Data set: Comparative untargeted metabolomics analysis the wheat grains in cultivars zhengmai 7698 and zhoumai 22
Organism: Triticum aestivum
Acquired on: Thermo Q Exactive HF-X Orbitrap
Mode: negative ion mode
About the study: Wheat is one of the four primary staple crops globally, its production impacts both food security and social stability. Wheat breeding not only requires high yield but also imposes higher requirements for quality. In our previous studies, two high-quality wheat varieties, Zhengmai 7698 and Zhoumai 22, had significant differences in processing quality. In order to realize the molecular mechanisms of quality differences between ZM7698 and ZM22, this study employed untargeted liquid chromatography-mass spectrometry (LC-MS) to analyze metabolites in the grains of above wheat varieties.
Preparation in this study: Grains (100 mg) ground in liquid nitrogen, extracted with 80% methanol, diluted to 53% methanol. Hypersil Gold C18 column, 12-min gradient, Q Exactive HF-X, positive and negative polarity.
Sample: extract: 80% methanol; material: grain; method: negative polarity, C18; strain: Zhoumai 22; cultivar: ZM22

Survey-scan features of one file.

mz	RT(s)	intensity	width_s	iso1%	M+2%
781.339	521	1.5e6	4	31	-
455.280	521	1.3e6	5	-	-
397.226	521	9.9e6	6	22	-
813.350	521	6.0e6	4	34	12
913.590	521	2.3e6	26	69	-
538.315	521	1.8e6	8	39	-
761.327	521	1.7e6	4	32	-
995.331	521	1.6e6	4	44	-
803.072	521	1.5e6	6	48	-
568.306	521	1.3e6	9	40	-
699.357	521	1.3e6	4	-	-
960.599	522	2.9e6	25	34	-
348.254	522	1.4e6	4	-	-
269.212	522	9.9e6	5	18	-
450.263	522	5.1e6	7	25	-
461.263	522	4.6e6	4	27	-
337.200	522	4.5e6	5	16	-
407.291	522	2.4e6	5	26	-
786.843	522	1.6e6	61	-	-
529.251	522	1.4e6	4	-	-
740.525	522	1.3e6	62	-	-
784.512	523	1.4e6	39	50	-
311.259	524	1.4e6	14	-	-
520.268	524	9.6e6	5	24	-
542.250	524	3.0e6	5	29	-
499.208	524	2.3e6	6	24	-
610.238	524	1.8e6	5	-	-
341.109	525	2.1e6	7	-	-
550.315	525	1.3e6	5	-	-
612.253	525	7.4e6	5	30	-
680.241	525	5.4e6	5	32	7
959.595	525	4.5e6	26	-	-
321.220	525	3.2e6	5	18	-
884.204	525	1.5e6	4	-	-
649.344	526	7.5e6	7	38	-
271.228	526	6.9e6	5	18	-
441.253	526	3.9e6	5	27	-
748.228	526	3.3e6	5	32	-
339.215	526	2.3e6	4	-	-
816.216	526	2.1e6	5	42	-
717.331	526	2.1e6	6	37	-
603.339	526	8.0e6	6	36	10
387.291	526	1.4e6	8	30	-
459.275	527	7.1e6	5	29	-
964.550	527	2.9e6	68	-	-
549.245	527	2.3e6	5	32	-
408.276	527	2.3e6	4	29	-
617.232	527	1.3e6	5	-	-
399.218	528	6.9e6	5	27	-
295.228	528	4.0e6	6	23	-
527.263	528	3.6e6	4	29	-
490.294	528	2.9e6	5	24	-
365.231	528	4.7e6	5	18	-
442.296	528	1.7e6	4	34	-
363.215	528	1.4e6	5	-	-
390.286	529	4.3e6	5	26	-
485.279	529	2.0e6	5	23	-
293.212	529	1.5e6	5	-	-
433.218	529	1.3e6	5	-	-
629.316	529	3.4e6	5	30	-
699.381	529	3.2e6	5	32	-
653.376	529	2.8e6	5	38	-
253.093	529	2.6e6	5	-	-
249.964	529	2.2e6	139	-	-
551.299	529	2.0e6	5	32	35
524.278	530	1.3e6	4	36	-
306.076	531	2.2e6	5	-	-
438.263	532	3.4e6	4	26	-
526.315	532	2.0e6	5	25	-
860.848	532	1.9e6	58	-	-
724.873	532	6.1e6	61	-	-
792.861	532	3.6e6	58	-	-
389.306	532	3.1e6	5	26	-
635.417	532	2.6e6	14	41	-
318.952	532	1.3e6	76	-	-
597.291	533	5.1e6	6	27	-
478.295	534	3.3e6	5	32	-
500.278	534	1.7e6	5	-	-
366.265	534	1.6e6	5	-	-
323.259	534	1.4e6	7	-	-
663.277	535	3.8e6	5	39	-
385.307	535	1.5e6	5	-	-
313.275	535	2.9e6	9	25	-
972.255	536	2.6e6	6	37	-
1040.242	536	2.1e6	6	40	-
606.303	536	1.7e6	6	27	-
1108.228	536	1.4e6	7	-	-
904.268	536	3.8e6	6	32	-
325.275	536	2.9e6	6	-	-
505.257	536	2.2e6	6	-	-
355.322	536	1.9e6	11	-	-
397.259	536	1.6e6	5	-	-
584.299	536	1.4e6	9	-	-
768.293	537	7.0e6	6	35	12
836.280	537	5.1e6	6	31	13
534.236	537	3.7e6	7	23	29
1131.584	537	3.7e6	4	52	-
1083.662	537	3.5e6	4	56	19
221.620	537	2.1e6	6	-	-
674.223	537	1.5e6	6	-	-
634.235	537	1.3e6	8	-	-
1257.839	538	6.2e6	6	72	62
1063.598	538	4.5e6	4	64	-
1345.894	538	3.1e6	7	69	71
1199.573	538	2.5e6	5	51	-
457.296	538	1.8e6	5	-	-
547.328	538	1.6e6	4	-	-
1267.559	538	1.5e6	4	52	-
1219.637	538	1.4e6	4	52	-
1151.649	538	1.3e6	4	85	-
196.037	538	1.3e6	6	-	-
975.546	538	8.8e6	5	49	17
816.216	538	7.1e6	8	27	-
651.411	538	6.4e6	5	43	10
953.563	538	6.1e6	4	47	17
884.203	538	4.0e6	8	34	-
1043.533	538	2.8e6	5	63	-
554.301	538	2.6e6	8	31	33
481.257	538	2.4e6	9	32	-
393.172	538	2.3e6	10	-	-
606.237	538	2.2e6	6	-	-
1111.519	538	2.1e6	5	56	-
1325.825	538	1.7e6	5	66	76
628.218	538	1.5e6	7	-	-
433.236	539	8.4e6	5	28	-
610.237	539	5.0e6	6	33	-
459.275	539	3.5e6	4	-	-
952.190	539	2.8e6	8	-	-
1020.177	539	1.7e6	8	-	-
300.991	539	1.6e6	9	-	-
121.028	539	7.1e6	2	-	-
992.608	539	5.2e6	4	72	24
792.447	539	3.4e6	5	51	-
678.225	539	2.6e6	5	28	-
1080.659	539	2.2e6	3	49	-
1179.507	539	1.4e6	5	51	-
746.212	539	1.4e6	6	-	-
257.212	540	6.6e6	5	17	-
697.303	540	3.8e6	5	30	-
812.512	540	3.2e6	4	33	-
221.615	540	2.4e6	6	-	-
1130.659	540	1.7e6	5	53	-
551.299	541	8.8e6	5	34	35
299.201	541	6.2e6	4	21	-
367.189	541	5.7e6	4	23	-
809.509	541	2.6e6	4	48	-
816.533	541	2.3e6	6	46	-
1342.887	541	2.1e6	5	94	57
815.532	541	1.8e6	3	-	-
605.355	541	1.6e6	5	-	-
255.196	541	1.5e6	9	-	-
560.231	541	1.5e6	7	48	-
235.082	541	1.4e6	4	-	-
325.200	541	1.3e6	4	-	-
121.028	541	6.4e6	2	-	-
767.369	541	5.8e6	5	35	-
497.142	541	5.1e6	5	21	-
397.135	541	4.7e6	5	26	-
558.281	541	3.8e6	5	30	-
565.128	541	3.7e6	6	23	-
415.145	541	2.0e6	5	-	-
612.330	541	1.4e6	4	-	-
721.363	541	1.3e6	3	-	-
301.238	541	1.3e6	3	-	-
413.210	542	6.2e6	6	27	-
429.153	542	5.0e6	5	19	-
711.235	542	3.8e6	5	33	-
779.223	542	2.0e6	6	30	-
1074.740	542	2.0e6	5	83	59
835.356	542	1.9e6	5	39	-
277.217	542	1.5e6	6	-	-
423.137	542	1.4e6	5	-	-
701.104	542	1.3e6	6	-	-
369.276	542	5.3e6	5	25	-
643.248	542	3.7e6	6	36	-
489.307	542	3.6e6	4	-	-
725.397	542	2.9e6	5	40	-
679.391	542	2.5e6	5	36	-
633.117	542	2.4e6	5	-	-
557.273	542	1.6e6	6	-	-
579.284	543	5.7e6	6	35	-
450.263	543	1.4e6	4	-	-
336.254	543	3.6e6	4	22	-
380.281	543	2.5e6	5	27	-
121.028	545	6.4e6	8	-	-
402.241	545	4.6e6	6	20	-
1166.497	545	1.6e6	10	58	42
385.938	545	2.3e6	12	-	-
625.344	545	1.8e6	6	35	-
962.535	546	6.0e6	12	51	-
1098.509	546	2.2e6	11	59	-
588.331	546	2.0e6	5	39	-
579.339	546	1.7e6	6	-	-
1030.523	546	3.3e6	19	57	-
363.215	546	2.0e6	4	-	-
588.253	546	1.8e6	5	27	-
295.228	547	9.5e6	5	18	-
466.294	547	8.5e6	6	25	-
339.215	548	6.7e6	4	20	-
501.224	548	3.1e6	4	-	-
